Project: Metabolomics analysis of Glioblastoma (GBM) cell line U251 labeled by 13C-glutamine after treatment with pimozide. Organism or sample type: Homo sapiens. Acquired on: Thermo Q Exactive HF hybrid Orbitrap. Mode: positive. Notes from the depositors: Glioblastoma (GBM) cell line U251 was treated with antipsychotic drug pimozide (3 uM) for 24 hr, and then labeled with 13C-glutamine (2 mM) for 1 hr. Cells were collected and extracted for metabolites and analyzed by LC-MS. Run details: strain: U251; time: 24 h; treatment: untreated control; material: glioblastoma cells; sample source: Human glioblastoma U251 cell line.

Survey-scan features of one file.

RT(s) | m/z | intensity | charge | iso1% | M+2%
436 | 557.090 | 2.0e5 | - | - | -
436 | 601.056 | 1.7e5 | - | - | -
436 | 199.045 | 1.7e5 | - | - | -
436 | 497.059 | 1.7e5 | - | - | -
436 | 349.110 | 4.7e5 | - | - | -
436 | 173.052 | 3.6e5 | 1 | 18 | -
436 | 296.065 | 2.9e5 | - | - | -
436 | 419.189 | 2.1e5 | - | - | -
436 | 387.140 | 1.6e5 | - | - | -
436 | 213.015 | 9.7e5 | - | - | -
436 | 415.056 | 4.7e5 | - | - | -
436 | 435.161 | 4.1e5 | - | - | -
436 | 339.077 | 3.9e5 | 1 | 12 | -
436 | 405.021 | 3.4e5 | - | - | -
436 | 492.043 | 3.0e5 | - | - | -
436 | 152.032 | 2.4e5 | - | - | -
436 | 579.071 | 1.8e5 | - | - | -
436 | 459.220 | 1.6e5 | - | - | -
436 | 361.125 | 7.8e5 | 1 | 18 | -
436 | 373.125 | 5.3e5 | - | - | -
436 | 131.053 | 4.6e5 | - | - | -
436 | 447.161 | 2.9e5 | - | - | -
436 | 297.012 | 1.7e5 | - | - | -
436 | 477.230 | 1.7e5 | - | - | -
436 | 297.130 | 1.4e5 | - | - | -
436 | 136.048 | 8.8e5 | - | - | -
436 | 329.156 | 5.9e5 | 1 | 22 | -
436 | 345.151 | 5.3e5 | - | - | -
436 | 283.114 | 3.1e5 | - | - | -
436 | 341.156 | 2.8e5 | - | - | -
436 | 218.019 | 2.5e5 | - | - | -
436 | 417.151 | 2.0e5 | - | - | -
436 | 316.999 | 1.8e5 | - | - | -
437 | 437.000 | 4.2e5 | - | - | -
437 | 267.120 | 2.8e5 | - | - | -
437 | 513.986 | 2.2e5 | - | - | -
437 | 359.167 | 2.2e5 | - | - | -
437 | 336.250 | 2.0e5 | - | - | -
437 | 419.162 | 3.1e5 | - | - | -
437 | 357.151 | 2.9e5 | - | - | -
437 | 449.176 | 1.7e5 | - | - | -
437 | 519.004 | 2.4e5 | - | - | -
437 | 509.198 | 1.8e5 | - | - | -
438 | 375.141 | 2.5e5 | - | - | -
438 | 540.948 | 2.2e5 | - | - | -
438 | 431.164 | 1.9e5 | - | - | -
438 | 324.928 | 1.8e5 | - | - | -
438 | 406.930 | 1.6e5 | - | - | -
438 | 554.962 | 2.2e5 | - | - | -
438 | 500.992 | 2.0e5 | - | - | -
438 | 475.190 | 1.8e5 | - | - | -
438 | 444.928 | 1.6e5 | - | - | -
439 | 343.171 | 1.6e5 | - | - | -
440 | 708.077 | 3.6e5 | 1 | 23 | -
440 | 686.094 | 6.3e5 | 1 | 26 | -
440 | 333.062 | 2.3e5 | 2 | 23 | -
441 | 238.045 | 9.2e5 | 1 | 7 | -
441 | 260.027 | 5.0e5 | - | - | -
441 | 332.561 | 7.9e5 | - | - | -
441 | 195.003 | 4.0e5 | - | - | -
441 | 216.984 | 2.0e5 | - | - | -
441 | 173.021 | 3.8e5 | - | - | -
441 | 98.984 | 3.2e5 | - | - | -
443 | 388.022 | 5.2e5 | - | - | -
444 | 366.039 | 1.0e6 | 1 | 15 | -
444 | 410.003 | 2.4e5 | - | - | -
444 | 304.065 | 1.5e5 | - | - | -
444 | 360.032 | 1.5e5 | - | - | -
444 | 253.008 | 1.8e5 | - | - | -
445 | 274.042 | 5.8e5 | - | - | -
445 | 378.026 | 1.5e5 | - | - | -
445 | 296.024 | 4.0e5 | - | - | -
445 | 310.040 | 3.7e5 | 1 | 13 | -
445 | 288.058 | 3.3e5 | - | - | -
445 | 244.011 | 2.6e5 | - | - | -
445 | 193.982 | 2.5e5 | - | - | -
445 | 146.981 | 1.9e5 | - | - | -
446 | 88.039 | 4.3e5 | 1 | 7 | 8
446 | 156.026 | 2.3e5 | - | - | -
446 | 137.055 | 5.3e5 | - | - | -
446 | 116.034 | 3.5e5 | - | - | -
446 | 267.978 | 2.6e5 | - | - | -
446 | 281.993 | 2.3e5 | - | - | -
446 | 120.047 | 1.9e5 | - | - | -
446 | 197.995 | 1.5e5 | - | - | -
446 | 199.990 | 8.1e5 | 1 | 7 | 13
446 | 204.004 | 4.1e5 | - | - | -
446 | 181.018 | 1.9e5 | - | - | -
446 | 91.049 | 2.7e5 | - | - | -
446 | 74.023 | 2.0e5 | - | - | -
450 | 156.042 | 2.2e5 | - | - | -
450 | 225.132 | 2.2e5 | - | - | -
451 | 170.032 | 8.2e5 | - | - | -
451 | 136.048 | 1.2e6 | - | - | -
451 | 194.032 | 2.3e5 | - | - | -
451 | 152.022 | 1.9e5 | - | - | -
451 | 323.993 | 1.8e5 | - | - | -
451 | 338.009 | 1.7e5 | - | - | -
451 | 345.975 | 1.6e5 | - | - | -
451 | 259.978 | 3.7e5 | - | - | -
